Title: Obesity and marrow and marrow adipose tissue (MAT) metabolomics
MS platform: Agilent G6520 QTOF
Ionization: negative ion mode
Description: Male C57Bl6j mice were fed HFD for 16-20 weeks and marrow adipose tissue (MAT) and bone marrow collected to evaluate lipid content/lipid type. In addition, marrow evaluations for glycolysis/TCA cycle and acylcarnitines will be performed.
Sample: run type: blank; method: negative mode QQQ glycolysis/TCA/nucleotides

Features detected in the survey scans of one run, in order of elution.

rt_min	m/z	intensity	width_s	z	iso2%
18.50	297.821	5.0e2	13	-	-
18.50	136.892	4.3e2	14	-	-
18.50	408.278	4.1e2	18	-	-
18.52	419.215	6.5e2	13	-	-
18.52	500.275	4.7e2	7	-	-
18.52	444.873	4.6e2	7	-	-
18.54	291.091	7.8e2	19	-	-
18.54	119.031	5.8e2	11	-	-
18.54	316.065	5.6e2	6	-	-
18.54	130.087	5.6e2	69	-	-
18.54	477.263	5.0e2	11	-	-
18.54	172.833	4.7e2	27	-	-
18.55	472.248	8.0e2	28	-	-
18.55	421.227	5.3e2	16	-	-
18.55	112.938	5.3e2	9	-	-
18.55	257.823	3.9e2	21	-	-
18.55	180.857	3.2e2	14	-	-
18.57	270.903	8.1e2	15	-	-
18.57	259.927	6.0e2	8	-	-
18.57	664.343	4.0e2	10	-	-
18.57	581.357	3.6e2	7	-	-
18.58	473.267	8.3e2	46	-	-
18.58	531.300	6.8e2	10	-	-
18.58	499.280	6.4e2	86	-	-
18.58	502.262	6.3e2	13	-	-
18.58	681.356	4.1e2	8	-	-
18.60	335.904	8.2e2	12	-	-
18.60	372.868	6.2e2	19	-	-
18.60	250.981	6.1e2	9	-	-
18.60	546.313	5.6e2	21	-	-
18.60	214.915	5.0e2	19	-	-
18.60	516.286	4.6e2	20	-	-
18.60	460.241	4.5e2	8	-	-
18.60	544.300	4.3e2	11	-	-
18.60	673.340	4.1e2	10	-	-
18.60	227.205	3.7e2	8	-	-
18.60	276.933	3.6e2	9	-	-
18.62	235.923	5.5e2	18	-	-
18.62	471.264	5.1e2	25	-	-
18.62	458.226	4.3e2	14	-	-
